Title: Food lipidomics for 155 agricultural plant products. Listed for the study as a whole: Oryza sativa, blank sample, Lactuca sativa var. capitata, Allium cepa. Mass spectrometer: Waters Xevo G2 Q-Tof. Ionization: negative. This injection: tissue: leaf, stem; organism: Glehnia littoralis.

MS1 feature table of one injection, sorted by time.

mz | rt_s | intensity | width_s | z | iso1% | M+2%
947.772 | 506 | 3.1e2 | 2 | - | - | -
101.935 | 506 | 2.3e2 | 3 | - | - | -
159.977 | 506 | 1.9e2 | 4 | - | - | -
221.842 | 506 | 5.9e2 | 3 | - | - | -
123.053 | 506 | 1.9e2 | 2 | - | - | -
144.884 | 506 | 3.5e2 | 1 | - | - | -
1014.784 | 507 | 3.3e2 | 2 | - | - | -
134.865 | 507 | 3.9e2 | 2 | - | - | -
937.540 | 507 | 3.2e2 | 2 | - | - | -
160.843 | 507 | 1.9e2 | 3 | - | - | -
695.459 | 507 | 7.1e2 | 1 | - | - | -
999.825 | 507 | 3.4e2 | 2 | - | - | -
1013.807 | 508 | 4.6e2 | 3 | - | - | -
121.029 | 508 | 2.5e2 | 2 | - | - | -
288.755 | 508 | 2.3e2 | 2 | - | - | -
1018.843 | 508 | 3.1e2 | 1 | - | - | -
106.040 | 508 | 2.4e2 | 3 | - | - | -
199.805 | 508 | 4.4e2 | 1 | - | - | -
257.821 | 508 | 2.3e2 | 3 | - | - | -
137.036 | 509 | 2.2e2 | 3 | - | - | -
159.973 | 509 | 2.5e2 | 2 | - | - | -
672.466 | 509 | 5.3e2 | 7 | - | - | -
320.719 | 509 | 3.5e2 | 5 | - | - | -
485.275 | 510 | 3.4e2 | 2 | - | - | -
695.493 | 510 | 6.5e2 | 2 | - | - | -
146.962 | 510 | 3.8e2 | 2 | - | - | -
1021.827 | 510 | 3.2e2 | 3 | - | - | -
182.837 | 510 | 2.3e2 | 2 | - | - | -
121.043 | 511 | 2.0e2 | 1 | - | - | -
134.034 | 511 | 2.8e2 | 3 | - | - | -
136.046 | 511 | 2.8e2 | 2 | - | - | -
320.715 | 511 | 2.7e2 | 3 | - | - | -
144.879 | 512 | 5.8e2 | 2 | - | - | -
150.067 | 512 | 3.2e2 | 2 | - | - | -
669.448 | 512 | 3.2e2 | 3 | - | - | -
123.058 | 512 | 2.4e2 | 2 | - | - | -
299.201 | 512 | 8.0e2 | 6 | - | - | -
673.482 | 512 | 3.7e2 | 2 | - | - | -
322.715 | 512 | 3.6e2 | 6 | - | - | -
1231.936 | 512 | 2.1e2 | 3 | - | - | -
255.823 | 512 | 1.9e2 | 3 | - | - | -
199.807 | 513 | 2.9e2 | 5 | - | - | -
219.846 | 513 | 5.9e2 | 5 | - | - | -
106.038 | 513 | 2.4e2 | 4 | - | - | -
137.027 | 513 | 2.2e2 | 2 | - | - | -
127.051 | 513 | 1.8e2 | 2 | - | - | -
148.052 | 514 | 1.9e2 | 2 | - | - | -
696.467 | 514 | 4.6e2 | 2 | - | - | -
142.883 | 514 | 4.1e2 | 2 | - | - | -
318.716 | 514 | 2.1e2 | 3 | - | - | -
109.042 | 515 | 6.1e2 | 5 | - | - | -
255.816 | 515 | 3.1e2 | 3 | - | - | -
164.841 | 515 | 1.9e2 | 2 | - | - | -
162.843 | 515 | 2.1e2 | 2 | - | - | -
199.804 | 516 | 3.7e2 | 2 | - | - | -
111.011 | 516 | 2.5e2 | 2 | - | - | -
101.931 | 516 | 2.2e2 | 1 | - | - | -
818.688 | 516 | 7.1e2 | 2 | - | - | -
320.717 | 516 | 4.9e2 | 2 | - | - | -
136.053 | 516 | 2.6e2 | 1 | - | - | -
121.035 | 516 | 2.9e2 | 2 | - | - | -
324.717 | 516 | 2.2e2 | 2 | - | - | -
201.957 | 516 | 2.1e2 | 3 | - | - | -
156.052 | 516 | 1.8e2 | 2 | - | - | -
318.711 | 517 | 3.7e2 | 2 | - | - | -
998.795 | 518 | 7.5e2 | 1 | - | - | -
672.467 | 518 | 3.9e2 | 2 | - | - | -
322.724 | 518 | 2.5e2 | 2 | - | - | -
137.013 | 518 | 4.4e2 | 2 | - | - | -
148.049 | 518 | 2.5e2 | 5 | - | - | -
697.481 | 518 | 2.4e2 | 4 | - | - | -
123.056 | 518 | 2.4e2 | 1 | - | - | -
200.858 | 518 | 2.1e2 | 2 | - | - | -
130.039 | 518 | 2.5e2 | 4 | - | - | -
139.007 | 519 | 2.1e2 | 4 | - | - | -
673.472 | 519 | 3.6e2 | 3 | - | - | -
758.466 | 519 | 2.1e2 | 2 | - | - | -
101.936 | 520 | 3.4e2 | 4 | - | - | -
430.640 | 520 | 2.9e2 | 2 | - | - | -
156.893 | 520 | 2.8e2 | 3 | - | - | -
221.843 | 520 | 3.7e2 | 4 | - | - | -
199.805 | 520 | 6.0e2 | 4 | - | - | -
696.471 | 520 | 3.9e2 | 4 | - | - | -
322.712 | 520 | 2.9e2 | 1 | - | - | -
695.463 | 521 | 5.2e2 | 5 | - | - | -
485.278 | 521 | 3.8e2 | 1 | - | - | -
107.025 | 521 | 2.8e2 | 2 | - | - | -
124.049 | 521 | 2.5e2 | 2 | - | - | -
146.966 | 521 | 2.6e2 | 5 | - | - | -
197.809 | 521 | 7.9e2 | 8 | - | - | -
219.843 | 521 | 4.4e2 | 5 | - | - | -
699.504 | 521 | 3.0e2 | 3 | - | - | -
428.622 | 521 | 2.7e2 | 1 | - | - | -
137.008 | 521 | 2.3e2 | 2 | - | - | -
734.455 | 522 | 4.0e2 | 1 | - | - | -
998.794 | 522 | 7.1e2 | 1 | - | - | -
146.880 | 522 | 1.9e2 | 4 | - | - | -
106.041 | 522 | 2.5e2 | 2 | - | - | -
257.820 | 522 | 2.4e2 | 2 | - | - | -
322.712 | 523 | 3.8e2 | 2 | - | - | -
134.031 | 523 | 2.2e2 | 3 | - | - | -
255.822 | 523 | 5.0e2 | 2 | - | - | -
187.936 | 523 | 4.0e2 | 2 | - | - | -
123.052 | 524 | 5.8e2 | 1 | - | - | -
102.931 | 524 | 1.9e2 | 4 | - | - | -
1447.967 | 524 | 4.5e2 | 2 | - | - | -
322.716 | 524 | 3.7e2 | 5 | - | - | -
182.834 | 525 | 3.9e2 | 2 | - | - | -
1218.010 | 525 | 2.8e2 | 2 | - | - | -
931.790 | 525 | 2.7e2 | 2 | - | - | -
695.458 | 525 | 4.6e2 | 1 | - | - | -
187.943 | 525 | 2.0e2 | 4 | - | - | -
137.024 | 525 | 1.9e2 | 3 | - | - | -
672.481 | 526 | 3.0e2 | 2 | - | - | -
1216.984 | 526 | 2.9e2 | 3 | 1 | 99 | -
159.978 | 526 | 6.2e2 | 2 | - | - | -
975.828 | 526 | 5.6e2 | 2 | - | - | -
299.197 | 526 | 7.6e2 | 2 | - | - | -
219.847 | 526 | 5.1e2 | 1 | - | - | -
255.827 | 526 | 2.4e2 | 2 | - | - | -
1045.888 | 527 | 3.2e2 | 2 | - | - | -
697.486 | 527 | 2.2e2 | 2 | - | - | -
137.034 | 527 | 1.9e2 | 3 | - | - | -
146.032 | 527 | 2.4e2 | 2 | - | - | -
320.719 | 527 | 3.5e2 | 3 | - | - | -
243.899 | 528 | 3.7e2 | 2 | - | - | -
696.474 | 528 | 3.2e2 | 5 | - | - | -
1011.803 | 528 | 2.5e2 | 3 | - | - | -
224.901 | 528 | 2.3e2 | 2 | - | - | -
123.054 | 528 | 1.9e2 | 3 | - | - | -
976.805 | 528 | 7.5e2 | 2 | - | - | -
699.488 | 528 | 2.6e2 | 2 | - | - | -
134.035 | 528 | 2.3e2 | 2 | - | - | -
826.570 | 528 | 2.1e2 | 1 | - | - | -
286.759 | 528 | 1.9e2 | 5 | - | - | -
320.714 | 529 | 4.3e2 | 1 | - | - | -
257.820 | 529 | 3.2e2 | 1 | - | - | -
319.225 | 529 | 3.1e2 | 2 | - | - | -
201.802 | 529 | 2.1e2 | 3 | - | - | -
199.807 | 529 | 4.7e2 | 4 | - | - | -
1215.988 | 529 | 3.1e2 | 2 | - | - | -
344.189 | 529 | 2.9e2 | 2 | - | - | -
671.464 | 529 | 6.0e2 | 3 | - | - | -
322.712 | 529 | 4.0e2 | 1 | - | - | -
139.009 | 530 | 2.7e2 | 1 | - | - | -
195.812 | 530 | 5.6e2 | 4 | - | - | -
101.934 | 530 | 2.2e2 | 2 | - | - | -
1216.986 | 531 | 4.6e2 | 2 | - | - | -
1218.010 | 531 | 2.0e2 | 2 | - | - | -
102.931 | 531 | 1.9e2 | 2 | - | - | -
142.043 | 531 | 4.3e2 | 2 | - | - | -
146.967 | 531 | 3.5e2 | 2 | - | - | -
300.204 | 531 | 2.8e2 | 3 | - | - | -
162.839 | 531 | 2.4e2 | 2 | - | - | -
171.063 | 531 | 2.2e2 | 1 | - | - | -
182.842 | 531 | 2.2e2 | 3 | - | - | -
111.009 | 531 | 2.1e2 | 3 | - | - | -
322.716 | 531 | 2.7e2 | 2 | - | - | -
1050.862 | 531 | 2.1e2 | 3 | - | - | -
136.052 | 532 | 2.4e2 | 4 | - | - | -
106.037 | 532 | 2.1e2 | 2 | - | - | -
320.716 | 532 | 3.9e2 | 2 | - | - | -
106.041 | 532 | 2.3e2 | 3 | - | - | -
697.487 | 532 | 2.7e2 | 2 | - | - | -
148.049 | 532 | 2.3e2 | 2 | - | - | -
1049.862 | 532 | 2.2e2 | 4 | - | - | -
695.459 | 533 | 5.2e2 | 4 | - | - | -
318.723 | 533 | 2.3e2 | 1 | - | - | -
322.712 | 533 | 7.5e2 | 2 | - | - | -
219.845 | 533 | 6.8e2 | 6 | - | - | -
255.824 | 533 | 2.4e2 | 2 | - | - | -
134.034 | 533 | 2.1e2 | 3 | - | - | -
123.058 | 534 | 4.4e2 | 2 | - | - | -
139.007 | 534 | 2.3e2 | 1 | - | - | -
144.878 | 535 | 5.9e2 | 2 | - | - | -
257.828 | 535 | 3.6e2 | 1 | - | - | -
1218.005 | 535 | 2.3e2 | 4 | - | - | -
669.460 | 535 | 2.1e2 | 3 | - | - | -
106.038 | 535 | 2.2e2 | 2 | - | - | -
937.535 | 535 | 1.8e2 | 3 | - | - | -
144.921 | 535 | 2.1e2 | 2 | - | - | -
320.717 | 536 | 3.8e2 | 5 | - | - | -
144.881 | 536 | 6.0e2 | 4 | - | - | -
148.052 | 536 | 3.0e2 | 2 | - | - | -
121.042 | 536 | 2.3e2 | 3 | - | - | -
699.489 | 536 | 2.1e2 | 2 | - | - | -
1216.961 | 537 | 2.8e2 | 2 | - | - | -
124.052 | 537 | 1.9e2 | 3 | - | - | -
695.468 | 537 | 6.2e2 | 4 | - | - | -
263.892 | 537 | 2.5e2 | 1 | - | - | -
221.846 | 537 | 6.1e2 | 2 | - | - | -
257.815 | 538 | 2.2e2 | 2 | - | - | -
146.963 | 538 | 2.9e2 | 2 | - | - | -
138.017 | 538 | 2.6e2 | 3 | - | - | -
761.735 | 538 | 5.3e2 | 1 | 1 | 44 | -
142.883 | 538 | 2.9e2 | 3 | - | - | -
696.478 | 538 | 2.2e2 | 3 | - | - | -
217.853 | 538 | 2.0e2 | 3 | - | - | -
180.838 | 538 | 8.7e2 | 3 | - | - | -
257.819 | 538 | 3.4e2 | 2 | - | - | -
136.055 | 539 | 3.6e2 | 1 | - | - | -
187.946 | 539 | 3.1e2 | 2 | - | - | -
761.747 | 539 | 3.4e2 | 4 | - | - | -
762.728 | 539 | 2.1e2 | 2 | - | - | -
127.049 | 539 | 2.5e2 | 2 | - | - | -
146.881 | 539 | 2.2e2 | 2 | - | - | -
1217.013 | 539 | 2.2e2 | 4 | - | - | -
120.056 | 539 | 2.2e2 | 2 | - | - | -
491.368 | 539 | 2.0e2 | 1 | - | - | -
162.842 | 540 | 2.0e2 | 7 | - | - | -
195.815 | 540 | 7.6e2 | 4 | - | - | -
243.897 | 540 | 3.8e2 | 2 | - | - | -
106.039 | 540 | 2.8e2 | 1 | - | - | -
101.933 | 540 | 6.6e2 | 2 | - | - | -
221.842 | 540 | 6.0e2 | 3 | - | - | -
697.489 | 540 | 3.6e2 | 5 | - | - | -
142.879 | 540 | 4.8e2 | 2 | - | - | -
145.051 | 540 | 2.3e2 | 2 | - | - | -
695.472 | 541 | 8.6e2 | 2 | - | - | -
937.529 | 541 | 3.0e2 | 3 | - | - | -
187.942 | 541 | 2.8e2 | 2 | - | - | -
123.056 | 541 | 2.3e2 | 3 | - | - | -
672.477 | 541 | 3.3e2 | 2 | - | - | -
669.438 | 541 | 7.6e2 | 1 | - | - | -
134.035 | 541 | 2.2e2 | 5 | - | - | -
201.956 | 542 | 5.4e2 | 1 | - | - | -
672.470 | 542 | 4.2e2 | 2 | - | - | -
320.725 | 542 | 2.7e2 | 3 | - | - | -
119.946 | 542 | 2.4e2 | 2 | - | - | -
111.009 | 542 | 1.9e2 | 1 | - | - | -
102.936 | 542 | 2.3e2 | 2 | - | - | -
322.715 | 543 | 6.5e2 | 2 | - | - | -
960.787 | 543 | 4.2e2 | 1 | - | - | -
673.483 | 543 | 3.2e2 | 3 | - | - | -
138.016 | 543 | 1.9e2 | 1 | - | - | -
169.047 | 543 | 3.4e2 | 1 | - | - | -
136.051 | 543 | 3.2e2 | 1 | - | - | -
219.847 | 544 | 7.7e2 | 5 | - | - | -
146.876 | 544 | 3.7e2 | 2 | - | - | -
191.018 | 544 | 2.1e2 | 2 | - | - | -
255.821 | 544 | 2.7e2 | 2 | - | - | -
156.983 | 544 | 2.0e2 | 2 | - | - | -
146.968 | 544 | 2.7e2 | 3 | - | - | -
134.036 | 544 | 2.2e2 | 2 | - | - | -
199.805 | 545 | 6.5e2 | 3 | - | - | -
697.483 | 545 | 2.6e2 | 3 | - | - | -
101.934 | 546 | 3.6e2 | 2 | - | - | -
113.000 | 546 | 3.3e2 | 1 | - | - | -
127.054 | 546 | 1.9e2 | 1 | - | - | -
696.469 | 546 | 2.8e2 | 3 | - | - | -
672.470 | 546 | 4.8e2 | 3 | - | - | -
221.843 | 546 | 3.7e2 | 3 | - | - | -
1073.920 | 546 | 2.0e2 | 2 | - | - | -
195.814 | 546 | 7.7e2 | 8 | - | - | -
107.025 | 546 | 2.0e2 | 2 | - | - | -
300.206 | 547 | 3.1e2 | 1 | - | - | -
320.719 | 547 | 2.9e2 | 3 | - | - | -
137.039 | 547 | 2.4e2 | 1 | - | - | -
669.452 | 547 | 1.9e2 | 2 | - | - | -
148.049 | 547 | 4.1e2 | 2 | - | - | -
959.833 | 547 | 3.0e2 | 3 | - | - | -
695.461 | 547 | 5.0e2 | 1 | - | - | -
144.060 | 547 | 2.5e2 | 3 | - | - | -
121.035 | 547 | 2.3e2 | 1 | - | - | -
138.021 | 547 | 2.1e2 | 1 | - | - | -
106.041 | 548 | 2.0e2 | 4 | - | - | -
119.947 | 548 | 2.8e2 | 4 | - | - | -
257.820 | 548 | 4.4e2 | 2 | - | - | -
144.885 | 548 | 3.8e2 | 2 | - | - | -
146.964 | 549 | 3.0e2 | 2 | - | - | -
142.883 | 549 | 3.9e2 | 9 | - | - | -
255.824 | 549 | 2.7e2 | 2 | - | - | -
160.889 | 549 | 2.3e2 | 2 | - | - | -
159.973 | 549 | 2.0e2 | 2 | - | - | -
182.838 | 549 | 1.8e2 | 3 | - | - | -
937.526 | 549 | 2.4e2 | 2 | - | - | -
123.056 | 550 | 3.8e2 | 3 | - | - | -
129.939 | 550 | 1.9e2 | 2 | - | - | -
101.934 | 550 | 2.3e2 | 3 | - | - | -
324.712 | 550 | 2.0e2 | 3 | - | - | -
996.795 | 550 | 3.2e2 | 1 | - | - | -
137.033 | 550 | 2.0e2 | 2 | - | - | -
221.840 | 551 | 7.7e2 | 3 | - | - | -
162.843 | 551 | 2.2e2 | 3 | - | - | -
243.896 | 551 | 2.0e2 | 3 | - | - | -
322.719 | 551 | 4.5e2 | 2 | - | - | -
136.891 | 551 | 2.4e2 | 2 | - | - | -
259.824 | 551 | 3.6e2 | 1 | - | - | -
148.049 | 551 | 1.9e2 | 3 | - | - | -
961.832 | 552 | 5.1e2 | 2 | - | - | -
995.790 | 552 | 6.6e2 | 3 | - | - | -
997.801 | 552 | 3.7e2 | 2 | - | - | -
802.566 | 552 | 1.9e2 | 3 | - | - | -
1246.046 | 552 | 1.8e2 | 1 | - | - | -
961.820 | 553 | 3.3e2 | 2 | - | - | -
135.052 | 553 | 2.7e2 | 3 | - | - | -
320.718 | 553 | 3.7e2 | 4 | - | - | -
257.819 | 553 | 2.4e2 | 2 | - | - | -
221.843 | 553 | 4.2e2 | 1 | - | - | -
124.051 | 553 | 3.4e2 | 2 | - | - | -
142.883 | 554 | 3.9e2 | 3 | - | - | -
322.711 | 554 | 3.5e2 | 5 | - | - | -
199.810 | 554 | 3.3e2 | 3 | - | - | -
430.628 | 554 | 2.0e2 | 4 | - | - | -
106.039 | 555 | 2.6e2 | 3 | - | - | -
255.818 | 555 | 3.2e2 | 3 | - | - | -
182.842 | 555 | 2.5e2 | 3 | - | - | -
695.470 | 555 | 7.9e2 | 3 | - | - | -
123.056 | 555 | 4.2e2 | 5 | - | - | -
187.947 | 555 | 2.1e2 | 2 | - | - | -
977.822 | 556 | 4.2e2 | 7 | - | - | -
255.823 | 556 | 2.0e2 | 2 | - | - | -
136.052 | 556 | 1.9e2 | 6 | - | - | -
261.897 | 556 | 3.5e2 | 2 | - | - | -
672.465 | 557 | 4.3e2 | 4 | - | - | -
146.963 | 557 | 3.3e2 | 4 | - | - | -
107.029 | 558 | 4.8e2 | 2 | - | - | -
187.940 | 558 | 2.7e2 | 4 | - | - | -
146.880 | 558 | 1.9e2 | 2 | - | - | -
134.036 | 558 | 2.5e2 | 3 | - | - | -
189.862 | 558 | 2.5e2 | 3 | - | - | -
734.461 | 558 | 2.0e2 | 2 | - | - | -
150.065 | 558 | 2.0e2 | 1 | - | - | -
977.811 | 559 | 3.9e2 | 2 | - | - | -
1246.034 | 559 | 2.8e2 | 1 | - | - | -
133.015 | 559 | 2.3e2 | 2 | - | - | -
318.714 | 559 | 2.1e2 | 3 | - | - | -
151.054 | 559 | 2.4e2 | 2 | - | - | -
121.040 | 559 | 2.3e2 | 2 | - | - | -
144.883 | 559 | 7.6e2 | 2 | - | - | -
695.466 | 559 | 6.4e2 | 2 | - | - | -
669.448 | 559 | 3.9e2 | 3 | - | - | -
243.902 | 560 | 2.7e2 | 3 | - | - | -
324.718 | 560 | 2.1e2 | 1 | - | - | -
199.804 | 560 | 3.4e2 | 2 | - | - | -
697.475 | 560 | 3.0e2 | 5 | - | - | -
107.025 | 560 | 2.2e2 | 2 | - | - | -
243.953 | 560 | 2.0e2 | 3 | - | - | -
320.719 | 560 | 4.4e2 | 4 | - | - | -
130.040 | 560 | 4.1e2 | 2 | - | - | -
124.056 | 561 | 2.3e2 | 1 | - | - | -
219.848 | 561 | 8.2e2 | 5 | - | - | -
195.810 | 561 | 7.1e2 | 3 | - | - | -
322.712 | 561 | 4.3e2 | 2 | - | - | -
324.712 | 561 | 3.4e2 | 2 | - | - | -
673.470 | 561 | 4.4e2 | 4 | - | - | -
300.203 | 562 | 4.0e2 | 2 | - | - | -
672.476 | 562 | 4.5e2 | 3 | - | - | -
320.719 | 562 | 4.4e2 | 4 | - | - | -
136.052 | 562 | 3.8e2 | 2 | - | - | -
148.053 | 562 | 3.0e2 | 2 | - | - | -
672.463 | 562 | 3.6e2 | 5 | - | - | -
286.762 | 562 | 1.9e2 | 3 | - | - | -
695.455 | 562 | 6.7e2 | 3 | - | - | -
124.053 | 562 | 2.8e2 | 1 | - | - | -
146.969 | 562 | 2.4e2 | 3 | - | - | -
734.470 | 562 | 2.4e2 | 1 | - | - | -
322.718 | 563 | 4.8e2 | 6 | - | - | -
669.455 | 563 | 2.5e2 | 2 | - | - | -
201.960 | 563 | 2.3e2 | 4 | - | - | -
137.036 | 563 | 3.3e2 | 2 | - | - | -
318.709 | 564 | 4.8e2 | 2 | - | - | -
154.051 | 564 | 3.4e2 | 2 | - | - | -
123.059 | 564 | 2.0e2 | 2 | - | - | -
485.283 | 564 | 1.9e2 | 4 | - | - | -
134.034 | 565 | 2.7e2 | 2 | - | - | -
144.883 | 565 | 4.9e2 | 4 | - | - | -
257.819 | 566 | 3.8e2 | 3 | - | - | -
430.639 | 566 | 2.0e2 | 3 | - | - | -
671.454 | 566 | 8.6e2 | 2 | - | - | -
696.461 | 566 | 2.9e2 | 4 | - | - | -
320.713 | 566 | 2.8e2 | 2 | - | - | -
182.837 | 566 | 2.4e2 | 3 | - | - | -
180.861 | 566 | 1.8e2 | 2 | - | - | -
224.905 | 567 | 2.7e2 | 2 | - | - | -
187.941 | 567 | 3.5e2 | 1 | - | - | -
148.050 | 567 | 2.6e2 | 1 | - | - | -
695.461 | 567 | 7.1e2 | 6 | - | - | -
187.943 | 568 | 2.9e2 | 1 | - | - | -
182.834 | 568 | 2.8e2 | 3 | - | - | -
672.470 | 568 | 3.2e2 | 2 | - | - | -
261.894 | 569 | 2.6e2 | 3 | - | - | -
121.043 | 569 | 1.9e2 | 2 | - | - | -
101.936 | 569 | 2.1e2 | 5 | - | - | -
219.848 | 569 | 4.7e2 | 3 | - | - | -
124.053 | 569 | 2.4e2 | 3 | - | - | -
300.200 | 569 | 2.3e2 | 2 | - | - | -
159.896 | 569 | 1.9e2 | 2 | - | - | -
199.806 | 570 | 3.3e2 | 2 | - | - | -
107.026 | 570 | 2.5e2 | 3 | - | - | -
130.040 | 570 | 2.8e2 | 2 | - | - | -
162.891 | 570 | 1.9e2 | 2 | - | - | -
106.041 | 570 | 4.8e2 | 2 | - | - | -
161.892 | 570 | 2.9e2 | 2 | - | - | -
123.056 | 570 | 2.7e2 | 2 | - | - | -
159.978 | 570 | 2.4e2 | 4 | - | - | -
322.717 | 570 | 4.0e2 | 2 | - | - | -
789.766 | 570 | 2.5e2 | 4 | - | - | -
146.965 | 571 | 5.2e2 | 2 | - | - | -
671.459 | 571 | 7.9e2 | 3 | 1 | 33 | 28
